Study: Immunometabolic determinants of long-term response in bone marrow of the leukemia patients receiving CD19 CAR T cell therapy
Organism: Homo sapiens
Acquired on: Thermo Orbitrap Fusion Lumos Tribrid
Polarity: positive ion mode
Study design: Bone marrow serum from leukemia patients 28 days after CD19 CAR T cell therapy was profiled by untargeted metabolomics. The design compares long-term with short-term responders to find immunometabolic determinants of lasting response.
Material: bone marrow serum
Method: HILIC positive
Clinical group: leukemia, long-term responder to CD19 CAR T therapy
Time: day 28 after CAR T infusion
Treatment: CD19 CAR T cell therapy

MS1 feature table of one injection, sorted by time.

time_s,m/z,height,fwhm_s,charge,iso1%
227,194.118,9.5e5,90,-,-
227,262.144,5.9e5,36,-,-
227,253.105,5.5e5,40,-,-
227,254.018,1.9e5,30,-,-
227,342.264,1.9e5,30,-,-
227,680.480,1.8e5,31,-,-
227,125.071,1.2e6,6,-,-
227,261.160,3.1e5,51,-,-
227,579.257,2.5e5,29,-,-
227,173.132,2.3e5,11,-,-
227,344.279,2.1e5,28,-,-
227,520.254,1.8e5,26,-,-
228,454.293,2.4e5,20,-,-
228,277.155,2.0e5,35,-,-
229,178.288,6.2e5,4,-,-
229,104.992,6.1e5,3,-,-
229,186.994,3.7e5,4,-,-
229,191.154,2.1e5,35,-,-
229,253.021,5.3e5,33,-,-
229,368.279,2.6e5,30,-,-
229,287.110,2.0e5,5,-,-
230,280.137,5.3e5,41,-,-
230,121.065,4.4e5,37,-,-
230,496.382,3.3e5,38,-,-
230,264.173,3.1e5,10,-,-
230,152.047,2.3e5,39,-,-
230,271.242,2.1e5,31,-,-
230,578.254,7.0e5,21,-,-
230,158.154,2.4e5,21,-,-
230,276.196,2.2e5,29,-,-
230,606.286,2.0e5,24,-,-
231,257.113,1.7e6,18,1,12
231,115.069,1.7e6,3,-,-
231,717.525,2.6e5,17,-,-
231,191.070,2.5e5,42,-,-
232,114.091,1.0e6,5,-,-
232,100.076,6.7e5,22,-,-
232,302.306,3.0e5,12,-,-
232,296.170,1.8e5,42,-,-
233,128.082,2.7e5,14,-,-
233,716.522,6.0e5,14,-,-
233,120.081,2.9e5,39,-,-
233,718.536,2.2e5,20,-,-
233,367.238,1.9e5,24,-,-
233,496.374,1.9e5,5,-,-
234,178.287,6.7e5,2,-,-
234,181.053,4.0e5,9,-,-
234,169.097,3.1e5,31,-,-
234,264.176,4.2e5,29,-,-
234,249.160,2.7e5,39,-,-
234,232.998,2.4e5,53,-,-
235,139.123,8.3e5,36,-,-
235,480.308,2.5e5,28,-,-
235,75.100,2.5e5,25,-,-
235,166.072,2.1e5,10,-,-
236,136.048,9.0e5,4,-,-
237,158.964,3.5e5,4,-,-
237,499.385,3.4e5,10,-,-
237,192.175,2.3e5,32,-,-
238,158.117,2.5e5,15,-,-
238,225.135,1.8e5,13,-,-
238,109.076,2.0e5,32,-,-
240,482.405,2.2e5,11,-,-
240,407.193,2.0e5,10,-,-
241,633.398,2.3e5,6,-,-
242,178.289,9.7e5,7,-,-
243,177.139,3.1e5,65,-,-
244,268.998,1.9e5,4,-,-
244,635.413,2.0e5,6,-,-
245,114.059,1.4e6,5,-,-
245,114.056,8.3e5,22,-,-
246,205.134,1.8e5,4,-,-
246,83.060,1.6e6,3,-,-
247,178.289,1.3e6,3,-,-
247,213.991,6.1e5,24,-,-
247,114.041,2.3e5,5,-,-
248,114.233,4.8e5,5,-,-
248,227.138,4.0e5,11,-,-
248,99.042,1.8e5,10,-,-
248,114.054,4.8e5,7,-,-
248,114.038,2.3e5,5,-,-
249,235.973,5.9e5,24,-,-
249,114.081,5.2e5,7,-,-
249,291.045,5.1e5,17,-,-
249,115.385,3.3e5,17,-,-
250,86.071,6.1e5,22,-,-
250,396.084,3.9e5,17,-,-
250,270.103,2.6e5,5,-,-
250,253.021,2.2e5,5,-,-
251,114.078,7.0e5,20,-,-
251,283.026,5.4e5,31,-,-
251,609.398,1.3e6,25,1,38
251,116.073,6.4e5,22,-,-
251,217.015,3.0e5,31,-,-
251,663.453,2.7e5,10,-,-
251,322.295,2.4e5,6,-,-
251,480.309,2.3e5,5,-,-
251,126.091,2.3e5,6,-,-
251,424.364,2.0e5,5,-,-
251,152.022,2.0e5,13,-,-
